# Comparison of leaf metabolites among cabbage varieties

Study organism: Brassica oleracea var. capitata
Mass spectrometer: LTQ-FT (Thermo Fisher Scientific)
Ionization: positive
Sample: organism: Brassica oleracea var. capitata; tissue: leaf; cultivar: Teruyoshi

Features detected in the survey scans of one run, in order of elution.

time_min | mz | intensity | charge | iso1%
12.13 | 1495.788 | 2.8e4 | - | -
12.13 | 811.918 | 2.7e4 | - | -
12.13 | 380.022 | 1.6e4 | - | -
12.13 | 382.029 | 1.3e4 | - | -
12.18 | 235.182 | 1.8e4 | - | -
12.18 | 263.144 | 1.1e4 | - | -
12.21 | 236.184 | 3.5e4 | - | -
12.21 | 182.079 | 3.2e4 | - | -
12.21 | 223.104 | 2.8e4 | - | -
12.21 | 263.137 | 1.9e4 | - | -
12.21 | 249.206 | 1.7e4 | - | -
12.24 | 319.150 | 2.7e4 | - | -
12.30 | 223.485 | 1.3e4 | - | -
12.30 | 1139.652 | 1.1e4 | - | -
12.34 | 1146.752 | 2.0e4 | 1 | 81
12.41 | 469.353 | 3.3e4 | - | -
12.41 | 610.211 | 1.8e4 | - | -
12.44 | 236.184 | 3.2e4 | - | -
12.44 | 381.035 | 1.8e4 | - | -
12.44 | 377.032 | 1.2e4 | - | -
12.44 | 1118.641 | 9.6e3 | - | -
12.50 | 173.130 | 1.8e4 | - | -
12.50 | 132.102 | 1.0e4 | - | -
12.50 | 380.040 | 7.7e3 | - | -
12.57 | 818.913 | 1.6e4 | - | -
12.63 | 266.232 | 2.6e4 | - | -
12.63 | 249.206 | 1.7e4 | - | -
12.67 | 612.207 | 3.4e4 | - | -
12.73 | 1140.653 | 1.2e4 | - | -
12.73 | 294.263 | 8.1e3 | - | -
12.76 | 1146.752 | 2.6e4 | 1 | 82
12.76 | 391.083 | 1.3e4 | - | -
12.76 | 274.006 | 1.3e4 | - | -
12.76 | 195.087 | 1.1e4 | - | -
12.76 | 1125.680 | 8.2e3 | - | -
12.81 | 253.126 | 3.3e4 | - | -
12.81 | 253.124 | 2.2e4 | - | -
12.81 | 198.185 | 9.9e3 | - | -
12.81 | 609.234 | 6.4e3 | - | -
12.84 | 206.102 | 2.3e4 | - | -
12.84 | 811.401 | 2.2e4 | - | -
12.87 | 540.946 | 3.3e4 | - | -
12.87 | 381.035 | 1.6e4 | - | -
12.87 | 206.099 | 7.3e3 | - | -
12.91 | 607.264 | 8.0e3 | - | -
12.94 | 342.138 | 1.4e4 | - | -
12.94 | 268.061 | 1.3e4 | - | -
12.94 | 195.087 | 1.3e4 | - | -
12.94 | 382.029 | 1.1e4 | - | -
12.94 | 641.270 | 9.6e3 | - | -
12.94 | 224.011 | 6.4e3 | - | -
12.94 | 626.278 | 4.6e3 | - | -
12.97 | 236.184 | 3.5e4 | - | -
12.97 | 224.185 | 1.2e4 | - | -
12.97 | 812.418 | 7.0e3 | - | -
13.00 | 274.006 | 1.4e4 | - | -
13.00 | 811.878 | 5.4e3 | - | -
13.06 | 294.263 | 7.6e3 | - | -
13.09 | 224.185 | 1.3e4 | - | -
13.09 | 539.619 | 1.3e4 | - | -
13.09 | 294.099 | 9.1e3 | - | -
13.09 | 1102.625 | 5.1e3 | - | -
13.13 | 236.184 | 3.2e4 | - | -
13.13 | 811.903 | 1.2e4 | - | -
13.13 | 308.269 | 1.1e4 | - | -
13.13 | 198.185 | 9.2e3 | - | -
13.13 | 508.148 | 9.1e3 | - | -
13.13 | 269.814 | 8.0e3 | - | -
13.13 | 540.593 | 5.6e3 | - | -
13.16 | 381.035 | 1.6e4 | - | -
13.16 | 391.080 | 1.3e4 | - | -
13.16 | 224.011 | 7.1e3 | - | -
13.19 | 382.029 | 1.2e4 | - | -
13.23 | 267.236 | 5.4e3 | - | -
13.23 | 611.262 | 5.2e3 | - | -
13.28 | 249.206 | 1.5e4 | - | -
13.31 | 326.142 | 1.9e4 | - | -
13.31 | 294.264 | 8.8e3 | - | -
13.35 | 489.160 | 1.8e4 | - | -
13.41 | 381.035 | 1.8e4 | - | -
13.41 | 810.453 | 6.5e3 | - | -
13.45 | 195.087 | 1.3e4 | - | -
13.45 | 1118.763 | 5.3e3 | - | -
13.50 | 1121.728 | 9.7e3 | - | -
13.53 | 381.035 | 1.6e4 | - | -
13.53 | 224.185 | 1.3e4 | - | -
13.53 | 810.937 | 1.2e4 | - | -
13.53 | 199.029 | 5.9e3 | - | -
13.56 | 508.148 | 1.9e4 | - | -
13.56 | 268.061 | 1.0e4 | - | -
13.56 | 380.036 | 9.3e3 | - | -
13.56 | 198.185 | 8.8e3 | - | -
13.59 | 308.269 | 1.1e4 | - | -
13.59 | 143.118 | 8.1e3 | - | -
13.59 | 640.286 | 6.4e3 | - | -
13.59 | 381.026 | 4.4e3 | - | -
13.59 | 818.370 | 4.2e3 | - | -
13.63 | 489.160 | 1.6e4 | - | -
13.63 | 541.280 | 1.5e4 | - | -
13.66 | 811.903 | 1.1e4 | - | -
13.66 | 235.185 | 1.0e4 | - | -
13.66 | 495.113 | 7.0e3 | - | -
13.66 | 1102.738 | 7.0e3 | - | -
13.66 | 611.275 | 5.7e3 | - | -
13.71 | 726.358 | 1.5e4 | - | -
13.71 | 294.254 | 7.2e3 | - | -
13.71 | 325.126 | 6.6e3 | - | -
13.74 | 644.266 | 3.3e4 | - | -
13.74 | 360.132 | 2.3e4 | - | -
13.74 | 328.158 | 1.0e4 | - | -
13.74 | 224.011 | 7.6e3 | - | -
13.74 | 1104.707 | 5.9e3 | - | -
13.74 | 222.037 | 5.4e3 | - | -
13.74 | 379.045 | 4.6e3 | - | -
13.77 | 266.232 | 3.7e4 | 1 | 18
13.77 | 320.133 | 1.8e4 | - | -
13.80 | 173.128 | 6.1e3 | - | -
13.84 | 470.356 | 2.5e4 | - | -
13.84 | 539.626 | 1.2e4 | - | -
13.84 | 1119.646 | 8.6e3 | - | -
13.87 | 328.160 | 3.0e4 | - | -
13.87 | 274.006 | 9.9e3 | - | -
13.87 | 611.264 | 4.8e3 | - | -
13.92 | 812.419 | 1.2e4 | - | -
13.92 | 493.117 | 9.4e3 | - | -
13.92 | 172.133 | 5.5e3 | - | -
13.96 | 551.351 | 2.1e4 | - | -
13.96 | 811.438 | 7.3e3 | - | -
13.96 | 223.486 | 6.7e3 | - | -
13.96 | 199.029 | 5.4e3 | - | -
13.99 | 811.400 | 2.1e4 | - | -
13.99 | 1147.756 | 1.7e4 | - | -
13.99 | 610.273 | 1.6e4 | - | -
14.02 | 612.289 | 9.0e3 | - | -
14.06 | 294.264 | 9.9e3 | - | -
14.06 | 308.269 | 6.9e3 | - | -
14.06 | 657.263 | 6.3e3 | - | -
14.09 | 195.087 | 1.2e4 | - | -
14.09 | 324.207 | 8.3e3 | - | -
14.09 | 540.593 | 6.6e3 | - | -
14.09 | 1118.763 | 5.6e3 | - | -
14.09 | 626.277 | 5.5e3 | - | -
14.09 | 611.277 | 5.4e3 | - | -
14.14 | 382.029 | 1.3e4 | - | -
14.14 | 391.284 | 1.2e4 | - | -
14.14 | 198.185 | 9.2e3 | - | -
14.14 | 1148.758 | 9.0e3 | - | -
14.14 | 811.878 | 5.7e3 | - | -
14.18 | 249.206 | 1.7e4 | - | -
14.18 | 377.032 | 9.3e3 | - | -
14.21 | 489.160 | 3.0e4 | - | -
14.21 | 337.160 | 1.9e4 | - | -
14.21 | 381.035 | 1.8e4 | - | -
14.21 | 519.170 | 1.1e4 | - | -
14.25 | 320.133 | 2.5e4 | - | -
14.25 | 308.000 | 1.2e4 | - | -
14.28 | 610.305 | 6.0e3 | - | -
14.31 | 365.191 | 1.3e4 | - | -
14.31 | 819.414 | 7.4e3 | - | -
14.31 | 469.347 | 6.0e3 | - | -
14.36 | 474.106 | 3.4e4 | - | -
14.36 | 381.035 | 2.1e4 | - | -
14.36 | 320.127 | 5.8e3 | - | -
14.39 | 163.089 | 1.8e4 | - | -
14.39 | 539.623 | 1.2e4 | - | -
14.39 | 376.046 | 1.1e4 | - | -
14.43 | 811.903 | 1.2e4 | - | -
14.43 | 359.750 | 1.1e4 | - | -
14.43 | 810.956 | 8.7e3 | - | -
14.46 | 551.351 | 2.0e4 | 2 | 83
14.46 | 428.191 | 1.9e4 | - | -
14.46 | 309.997 | 1.3e4 | - | -
14.46 | 308.000 | 7.9e3 | - | -
14.49 | 380.236 | 2.9e4 | - | -
14.49 | 523.090 | 1.2e4 | - | -
14.49 | 1125.682 | 9.4e3 | - | -
14.49 | 198.185 | 9.1e3 | - | -
14.49 | 224.012 | 6.8e3 | - | -
14.52 | 412.192 | 3.6e4 | - | -
14.52 | 412.185 | 2.6e4 | - | -
14.59 | 236.182 | 1.5e4 | - | -
14.59 | 308.000 | 9.5e3 | - | -
14.62 | 208.115 | 3.4e4 | - | -
14.62 | 146.063 | 3.1e4 | - | -
14.62 | 540.945 | 1.6e4 | - | -
14.64 | 266.232 | 3.8e4 | - | -
14.64 | 754.336 | 2.2e4 | - | -
14.64 | 312.139 | 1.4e4 | - | -
14.64 | 146.062 | 1.2e4 | - | -
14.64 | 191.119 | 8.2e3 | - | -
14.67 | 726.359 | 3.5e4 | - | -
14.67 | 811.402 | 2.8e4 | - | -
14.67 | 576.131 | 2.3e4 | - | -
14.67 | 630.141 | 2.0e4 | - | -
14.67 | 1139.649 | 2.0e4 | 1 | 61
14.67 | 810.436 | 1.5e4 | - | -
14.67 | 521.093 | 1.3e4 | - | -
14.67 | 611.262 | 7.9e3 | - | -
14.70 | 1266.771 | 3.4e4 | 1 | 93
14.70 | 610.295 | 1.3e4 | - | -
